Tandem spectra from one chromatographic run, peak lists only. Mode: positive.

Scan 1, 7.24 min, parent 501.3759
501.3775	100
499.3750	25
498.3640	7
142.9459	6
463.3349	3
468.0292	3
207.0181	3
431.3397	3
223.9996	3
329.2051	2
144.0786	2
109.1029	2
135.1048	2
231.1370	2
306.8728	2
167.0340	2
167.1523	2
85.0945	2
125.0972	2
217.1208	2
221.1373	2
235.0056	2
425.3438	2
445.7411	2
469.3323	2
475.8121	2
227.1219	2
249.1110	2
494.1688	2
157.0995	2
168.1793	2
178.0471	2
121.0637	1
133.0827	1
335.1821	1
499.2893	1

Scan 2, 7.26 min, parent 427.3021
427.3068	100
425.2872	32
241.0788	7
282.2875	5
425.1956	5
119.0475	4
409.3707	4
160.0725	4
201.1612	4
259.2329	4
203.1476	4
191.1408	4
271.2072	4
423.7277	4
205.1941	3
403.2785	3
173.1426	3
333.0831	3
251.1855	3
260.0843	3
311.2903	3
425.3888	3
239.2247	3
253.2003	3
340.2802	3
391.3356	3
181.1011	3
289.1072	2
327.2212	2
387.1995	2

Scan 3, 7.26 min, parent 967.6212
967.6202	100
922.6151	7
87.0434	7
334.2105	5
921.5723	5
161.1014	5
101.0982	5
487.3482	5
706.4525	5
965.4434	5
361.2977	4
886.8597	4
954.5712	4
964.6587	4
414.3363	4
520.2635	4
868.4399	4
583.8457	4
659.2781	4
764.7455	4
793.4662	4
891.0146	4
963.6722	4
503.2933	4
587.5436	4
864.0266	4
483.3859	4
502.8356	3
511.0160	3
866.3676	3
88.0488	3
268.1772	3
604.3646	3
653.4221	3
655.4974	3
682.0863	3

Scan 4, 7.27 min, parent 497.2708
497.2756	100
494.5694	70
495.5696	19
441.2164	15
397.3476	11
495.2516	11
495.3750	10
442.2121	8
495.3226	8
385.1546	7
142.9502	7
459.3632	7
321.2387	6
170.0791	5
437.3587	5
136.1232	5
137.1328	5
148.0607	5
150.1394	5
313.2405	5
410.1894	5
207.0790	4
287.2080	4
396.0931	4
151.1125	4
284.1823	4
375.2297	4
441.3682	4
229.1309	4
255.2141	4
270.1396	4
365.1900	4
369.2249	4
397.2223	4
460.3564	4
479.3835	4

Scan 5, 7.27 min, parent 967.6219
967.6171	100
921.6096	8
963.5334	8
963.6552	6
247.1442	6
87.0452	5
921.6479	5
425.1996	5
651.4227	5
593.3318	5
652.8960	5
175.1417	5
495.2445	5
864.5848	4
922.6192	4
863.5387	4
181.1219	4
661.4005	4
583.2439	3
869.1571	3
347.0401	3
405.3348	3
463.3098	3
546.1405	3
588.2059	3
719.3773	3
738.1385	3
832.1827	3
908.6113	3
961.4079	3
167.0793	3
365.1306	3
366.1374	3
955.1647	3
960.5008	3
337.0976	3

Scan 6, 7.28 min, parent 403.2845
403.2790	100
171.1356	24
163.0812	6
291.7218	4
136.1261	3
156.9951	3
186.8958	3
193.1646	3
232.0693	3
166.0626	3
177.0019	3
275.2029	2
369.3264	2

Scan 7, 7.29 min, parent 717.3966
337.1044	100
338.1086	21
403.2833	13
715.4696	4
404.2811	3
337.0516	3
142.9501	2

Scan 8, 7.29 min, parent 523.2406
142.9484	100
403.2806	29
521.3608	24
287.1597	16
298.1788	13
140.0663	12
172.1035	11
402.2993	10
253.1556	10
201.1128	9
474.2217	9
109.1003	9
147.9958	9
516.7821	9
520.4554	9
211.1029	9
332.9822	9
465.3280	8
177.1297	8
423.2953	8
103.0770	8
366.2614	8
193.1256	7
520.2178	7
260.0825	7
305.1337	7
393.1414	7
404.2622	7
445.2397	7
520.6062	7
80.9483	7
135.1134	6
393.2108	6
437.9707	6
449.2203	6
330.2221	6

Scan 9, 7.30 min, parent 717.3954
337.1055	100
338.1090	23
403.2859	13
339.1130	7
404.2807	5
714.4805	3
365.1361	2
87.0433	2

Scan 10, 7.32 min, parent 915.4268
601.3134	100
602.3140	25
315.0957	11
603.3207	8
259.0356	6
527.2400	4
247.9338	4
179.0696	4
499.2439	4
789.9965	3
545.2578	2

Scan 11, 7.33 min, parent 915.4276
601.3109	100
602.3157	26
603.3174	10
315.0979	8
259.0368	5
789.9885	4
677.9824	4
527.2377	4
499.2470	4
545.2634	4
601.2255	3
316.0978	3
397.0984	2
471.1695	2

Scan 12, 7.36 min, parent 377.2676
377.2644	100
113.0573	11
125.0246	9
219.2147	6
190.1241	5
179.1443	5
251.0466	5
356.2058	5
375.2939	4
246.8792	4
279.2013	3
136.0294	3
250.8739	3
272.9370	3
95.0883	3
251.1638	3
278.9012	3
333.2862	3
359.2855	3
204.0561	3
253.1743	3

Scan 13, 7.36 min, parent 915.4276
601.3120	100
602.3157	24
315.0969	11
603.3203	7
677.9705	6
179.0690	5
259.0351	4
499.2419	4
527.2372	3
545.2541	3
790.0035	3
911.6252	3
565.9669	2

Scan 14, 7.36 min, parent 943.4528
601.3116	100
602.3137	31
315.1002	11
603.3167	10
259.0302	7
527.2416	5
179.0649	5
177.0325	4
600.5267	3
87.0438	3
180.0725	3
179.0444	3
297.1289	3
500.2428	3
939.5236	3
471.2030	3
363.2930	3
534.5945	3
941.5421	3
207.2019	2
181.1013	2
415.1353	2
471.3627	2
213.0422	2
617.3126	2
629.2573	2
114.0002	2
157.1220	2
489.1494	2
287.1095	2
748.4257	2
211.1333	2
283.1873	2
526.3466	2
886.4779	2

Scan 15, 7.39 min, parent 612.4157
612.4172	100
117.0904	16
610.4399	12
233.1730	9
337.1001	9
215.1470	8
313.2388	7
232.1412	7
149.0588	7
81.0315	6
161.0983	6
325.1464	6
517.3536	6
291.2133	6
131.0831	5
149.1295	5
601.4351	5
415.3315	5
514.3678	5
169.1656	5
470.0822	5
123.1206	5
218.1670	5
300.2029	5
323.0888	5
599.4448	5
609.3661	5
175.1337	4
186.9100	4
208.0948	4
554.3712	4
609.4152	4
470.2713	4
596.4158	4
610.5403	4

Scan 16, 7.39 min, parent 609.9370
608.3728	100
117.0900	92
215.1422	81
559.3247	67
175.1290	51
273.1859	51
558.9493	49
157.1038	48
174.1388	47
296.1877	43
157.1207	40
607.3823	40
161.1351	36
233.1808	36
251.0150	36
315.1999	36
411.3515	36
555.4000	36
175.1081	35
205.0535	35
602.9167	35
244.1593	33
393.3727	33
508.8431	33

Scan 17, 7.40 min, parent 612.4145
612.4165	100
117.0904	8
175.1361	7
337.1010	7
244.1695	6
326.1366	5
609.9716	5
609.3749	5
298.1752	4
186.1235	4
317.2184	4
599.4330	4
81.0293	4
275.1996	4
504.3026	4
331.2058	3
426.2536	3
157.1080	3
601.2548	3
610.3170	3
413.3741	3
135.1183	3
146.0827	3
170.9448	3
286.0777	3
542.7141	3
302.1653	3
443.3943	3
457.8281	3
203.0543	3
275.0301	3
335.2228	3
513.3289	3

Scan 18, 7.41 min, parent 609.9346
608.3791	100
609.9385	58
175.1341	45
411.3609	40
312.9864	37
422.8023	37
118.0995	36
432.7826	36
606.4153	36
226.0818	35
195.0719	32
391.3495	32
198.9358	31
266.1039	30
265.1567	29
233.1785	28
521.1769	28
215.1470	27
563.3759	27
205.1568	26
295.2236	26
389.2517	26
396.2516	26
563.2207	26
607.4236	26
101.0939	25
235.1265	25
410.2468	25
82.0347	24
101.0673	24
431.3495	24
598.9746	24
607.2342	23

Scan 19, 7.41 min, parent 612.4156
612.4174	100
175.1320	8
81.0292	5
609.9509	4
610.3185	4
302.2096	4
601.4190	4
609.9033	4
215.1469	4
244.1636	3
586.3665	3
182.0803	3
465.1844	3
601.9314	3
295.2261	3
259.1761	3
412.3365	3
97.0602	2
117.0926	2
186.1159	2
332.1065	2
602.8506	2
273.1441	2
283.2502	2
345.2542	2
363.3039	2
448.3028	2
180.9841	2

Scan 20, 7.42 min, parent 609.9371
609.9332	100
273.1855	57
607.4191	56
391.2338	44
175.1312	43
183.0992	40
375.7213	39
307.0201	38
117.0847	35
157.1242	35
419.3771	34
111.0053	32
513.3098	32
85.0620	31
215.1435	31
429.9749	31
233.1678	30
250.1427	30
396.8097	30
487.2929	30
572.4086	30
573.4009	30
118.0933	28
169.0630	28
608.1168	28

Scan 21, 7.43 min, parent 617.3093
617.3052	100
269.1347	14
315.0936	10
614.4394	9
259.0383	8
543.2499	7
561.2482	6
179.0703	6
602.4456	6
465.8075	6
614.9080	6
431.1255	5
615.3275	5
125.9896	5
401.2783	5
337.1073	5
402.2890	5
600.4693	5
613.4046	5
226.9497	5
427.3570	5
574.3382	5
175.1447	5
315.1234	5
137.1331	5
317.1853	5
474.4912	4
173.0954	4
322.2617	4
595.6460	4
115.0741	4
362.1599	4
562.2391	4
218.9449	4
280.9874	4
456.4086	4

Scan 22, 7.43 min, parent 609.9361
117.0915	100
608.3728	51
186.1267	38
607.4200	34
215.1415	27
180.9931	22
101.0688	22
233.1758	18
175.1285	18
81.0262	16
357.2679	16
562.9864	16
224.1029	15
563.3839	15
157.1208	15
538.5222	14
108.0890	14
154.1236	14
268.9487	14
191.1136	12
397.3923	12
409.3026	12
163.0796	12
196.1274	12
269.2331	12
430.3438	12
573.3497	12
595.3106	12
607.3171	12
481.3718	12
416.9004	11

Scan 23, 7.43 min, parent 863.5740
863.5643	100
861.5139	15
859.5841	13
861.6007	10
349.8588	9
760.5201	9
669.8274	8
494.3030	7
689.4396	7
776.5160	7
860.5876	7
85.1005	7
181.0332	7
102.0531	7
184.0863	7
408.8985	7
817.5604	7
860.4005	7
552.3849	7
696.2384	7
361.1367	6
539.3804	6
549.3642	6
164.9350	6
253.1489	6
327.0478	6
677.2436	6
763.5344	6
785.4040	6
535.2993	6
551.3546	6
618.3056	6
769.4743	6
776.4785	6
859.0863	6
489.3246	5

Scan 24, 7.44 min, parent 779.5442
779.5510	100
89.0608	15
775.4789	11
776.4528	9
777.5541	9
590.3698	7
265.1881	6
135.1100	6
133.0845	6
433.3512	6
164.9312	6
293.1763	6
445.2174	6
631.5294	5
125.0618	5
365.1348	5
284.1509	5
389.1881	5
227.1247	5
740.5383	5
762.3685	5
140.9580	5
147.1185	5
169.0973	5
596.5115	5
374.8368	4
585.1504	4
600.4153	4
465.3359	4
577.4810	4
771.0152	4
215.1418	4
301.2860	4
371.1712	4
426.2315	4
419.2819	4

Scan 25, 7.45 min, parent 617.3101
617.3097	100
337.1028	24
269.1365	21
614.3704	18
561.2357	17
487.1863	16
544.2325	15
389.1743	13
615.4831	13
614.4095	10
615.4186	10
213.1150	9
190.1128	8
613.2406	8
614.2844	8
432.1148	8
599.4293	8
315.0962	7
319.1864	7
243.1393	7
465.2390	6
614.4924	6
339.1970	6
439.3215	6
445.3305	6
258.8629	6
293.1121	6
499.9634	6
338.2722	6
542.3546	6
598.4984	6
265.1645	5
300.9127	5
347.2155	5
389.8105	5
413.3237	5

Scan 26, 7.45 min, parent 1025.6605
1025.6642	100
87.0442	11
979.6779	8
1021.7177	8
88.0469	7
921.6049	6
284.8774	5
1023.6616	5
357.1889	5
559.3309	5
170.1056	4
569.4269	4
974.4439	4
963.5784	4
981.6858	4
291.1604	4
378.4119	4
533.3539	4
1022.6898	4
99.0370	4
165.0930	4
245.2143	4
546.5175	4
763.4589	4
381.2938	3
685.4729	3
923.5999	3
415.2257	3
601.2881	3
820.9614	3
928.4537	3
401.0457	3
712.0066	3
290.1863	3
404.8537	3
685.3915	3

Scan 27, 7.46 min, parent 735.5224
735.5222	100
337.1057	12
731.5693	12
729.9542	10
733.5206	9
148.0884	9
184.0776	8
355.1814	8
350.1158	8
693.9305	7
699.6003	7
696.5561	7
159.0813	6
211.1304	6
697.4341	6
733.4286	6
111.1175	6
371.8248	6
234.9591	6
366.8215	6
635.4240	6
188.0758	5
482.2922	5
511.3349	5
713.2335	5
295.1831	5
377.1912	5
515.7712	5
187.1326	5
225.1880	5
591.3718	5
202.1283	5
221.0433	5
266.1522	5
421.2983	5
508.4276	5

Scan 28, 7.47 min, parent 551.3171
551.3226	100
549.3016	21
449.2457	10
549.3647	8
142.9513	6
477.2569	5
517.0025	5
549.2345	5
541.6898	4
89.0617	4
493.2387	4
179.1717	4
193.1232	4
233.1133	4
356.8506	4
241.1387	3
298.3488	3
534.4606	3
472.2973	3
537.0533	3
416.1996	3
309.9529	3
347.1786	3
441.3146	3
335.1105	3
530.4675	3
547.3674	3
535.4020	3
305.1720	3
211.0887	2
237.1807	2
377.2051	2
305.0055	2
313.0002	2
450.2458	2
451.2551	2

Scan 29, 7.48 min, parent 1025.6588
1025.6586	100
980.6763	10
551.3243	9
979.6372	8
87.0454	7
1022.6877	6
603.3142	6
992.0553	6
552.3501	6
553.3326	5
1021.6733	5
1023.6122	5
408.9486	5
615.4648	5
567.3685	5
156.0868	5
286.1337	5
762.4997	5
1023.0228	5
142.0789	4
337.1007	4
913.7406	4
956.9123	4
1008.2583	4
1009.4287	4
1023.7659	4
185.1324	4
486.2967	4
925.0402	4
1010.1736	4
1022.7525	4
285.1317	4
411.3892	4
863.5695	4
494.5581	4
797.2487	4

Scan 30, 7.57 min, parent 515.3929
515.3934	100
513.3699	17
477.3265	8
178.1165	6
196.7752	6
81.0657	6
477.3770	6
179.1143	5
87.0424	5
261.1940	5
429.0260	5
123.1110	5
512.5114	5
394.7959	4
395.7898	4
470.3676	4
149.0441	4
195.0992	4
208.1465	4
311.1118	4
513.7182	4
89.0635	4
279.1985	4
337.1057	4
169.0506	4
333.2155	4
153.0956	3
284.1735	3
285.1830	3
367.1153	3
493.0198	3
499.3166	3
512.0835	3
331.0876	3
385.2219	3
462.0320	3

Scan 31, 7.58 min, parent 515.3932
515.3899	100
513.3239	6
254.1503	5
256.2642	5
477.3325	5
371.2698	4
88.0778	4
299.0674	4
323.2279	4
229.1612	3
379.2770	3
481.3891	3
127.0728	3
175.1235	2
202.1651	2
338.1140	2
438.3078	2
121.0638	2
233.0730	2
509.3187	2
512.3543	2
193.0820	2
393.2903	2
95.0500	2
258.2579	2
437.3049	2
461.3966	2
469.2968	2
156.0947	2
239.1785	2
512.4010	2
401.2956	2
462.7956	2
463.3460	2
512.5117	2
279.2389	2

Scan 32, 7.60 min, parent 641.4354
641.4341	100
337.1033	18
639.4606	9
638.3110	6
186.1250	5
244.1606	5
430.2442	5
117.0892	5
325.1953	4
639.3846	4
175.1469	4
338.1050	4
215.1272	4
293.2105	4
169.0898	3
638.7325	3
630.4438	3
622.4534	3
170.9382	3
625.4654	3
637.4548	3
77.0615	3
311.2972	3
321.1572	3
347.1458	3
571.3236	3
624.4518	3
164.9303	3
177.1119	3
543.2094	3
630.4052	3
635.3241	3
638.9438	3

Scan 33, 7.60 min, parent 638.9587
638.9639	100
309.2813	92
117.0926	89
177.1137	66
337.1053	61
118.0985	54
325.1992	52
331.2368	48
215.1428	47
291.2152	47
310.2921	46
326.2007	36
636.5833	34
635.4418	33
630.4542	32
105.0662	29
210.9941	29
451.2890	29
632.4194	28
233.1757	28
373.2472	28
476.3379	27
187.1245	25
273.1866	25
339.1088	25
532.8761	25
186.1267	24
215.1091	24
201.1594	22
284.2670	22
360.1151	22
506.3306	22
82.0736	21
627.0281	21

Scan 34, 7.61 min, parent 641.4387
641.4352	100
117.0895	14
325.2003	9
337.1037	8
639.4240	6
344.8082	4
215.1462	4
563.3800	4
233.1767	4
175.1362	4
244.1657	4
638.9626	4
639.4574	4
262.9059	3
382.1821	3
638.5894	3
149.0587	3
410.3609	3
638.3039	3
639.8197	3
283.2618	3
109.0638	3
326.2161	3
329.1851	3
598.8134	3
401.0015	3
518.4015	2
155.1082	2
181.1965	2
200.1254	2
371.2402	2
273.1782	2

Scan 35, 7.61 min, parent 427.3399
427.3388	100
325.2453	4
425.3506	4
137.0883	4
365.1947	4
163.1492	3
349.7117	3
381.2986	3
139.1115	3
149.1376	3
425.3060	3
109.0945	3
151.0704	3
229.1910	3
87.0463	3
232.2082	2
295.1480	2
322.2531	2
142.9482	2
332.0746	2
379.2946	2
251.9747	2
383.3254	2
425.2119	2

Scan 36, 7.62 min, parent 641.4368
641.4363	100
117.0916	7
186.1274	6
638.9705	5
337.1012	4
302.2073	3
157.1230	3
302.7086	3
175.1338	3
265.1373	2
269.1331	2
327.1857	2
639.4593	2
209.0946	2
215.1537	2
244.1669	2
360.2356	2
630.4696	2
638.5018	2
422.2981	2
559.4288	2
99.0859	2
81.0328	2
326.2048	2
508.3394	2
563.3878	2
291.2169	2
325.1940	2
401.2213	2
563.4356	2

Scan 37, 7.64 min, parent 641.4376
641.4369	100
117.0926	10
175.1322	7
639.4258	6
302.2065	6
273.1900	5
325.2008	5
337.0995	4
357.2567	3
233.1364	3
331.2262	3
363.1466	3
546.6373	3
135.0320	3
142.9486	3
638.9703	3
186.1292	3
270.1479	3
313.2816	3
630.4623	3
425.1857	3
581.8869	3
193.1417	3
291.2184	3
491.0963	3
638.6312	3
124.0692	2
212.1415	2
539.2512	2
581.2548	2
454.3212	2
593.0598	2

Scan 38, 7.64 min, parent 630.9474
117.0923	100
186.1259	74
175.1331	54
233.1725	43
291.2155	40
101.0959	39
81.0301	36
629.4316	26
559.3925	24
327.2313	23
157.1333	22
349.2634	22
215.1392	20
273.1875	19
503.3259	19
213.1702	16
279.2050	16
627.8323	15
368.2879	14
619.3940	14
545.3737	14
251.1849	13
85.0991	12
121.1032	12
471.3289	12
499.1916	12
620.4103	12
387.2876	11
115.0759	11
529.0149	11
533.3702	11

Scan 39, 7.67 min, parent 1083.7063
87.0438	100
1079.7545	52
1037.6932	45
1081.5048	43
517.2044	40
864.5814	38
219.1193	37
515.3088	37
142.9516	35
125.0971	34
366.1426	34
1062.0785	34
88.0488	33
177.1131	33
650.9775	33
532.0184	29
596.0023	29
766.5510	29
815.5320	29
1081.7336	29
168.0945	28
667.5093	28
291.2169	27
436.7216	27
572.2902	27
677.3395	27
185.1958	26
769.8432	26
866.5054	26
963.3035	26
1080.6935	26
253.1069	25
262.9000	25
283.0913	25
421.3510	25
283.0153	24

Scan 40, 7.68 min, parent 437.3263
437.3224	100
173.1286	12
435.3224	11
329.8235	9
299.2069	9
312.2647	9
145.1012	9
384.2232	9
400.3449	9
219.1737	8
240.9258	8
250.2074	8
155.0719	7
80.9498	7
152.9969	6
254.1622	6
359.2976	6
290.8527	6
323.8093	6
137.1317	6
176.1510	6
253.2139	6
140.0626	6
325.2849	5
135.1197	5
133.0983	5
313.2476	5
110.0664	5
370.7884	5
175.1462	4
415.7776	4

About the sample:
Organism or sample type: Homo sapiens
Instrument: maXis
Preparation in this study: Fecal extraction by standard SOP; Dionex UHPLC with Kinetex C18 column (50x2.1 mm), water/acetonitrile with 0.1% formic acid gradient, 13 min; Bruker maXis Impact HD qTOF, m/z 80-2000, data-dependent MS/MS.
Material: feces
Study: Danone fermentation study
Tags: fecal, fermentation, fermented foods
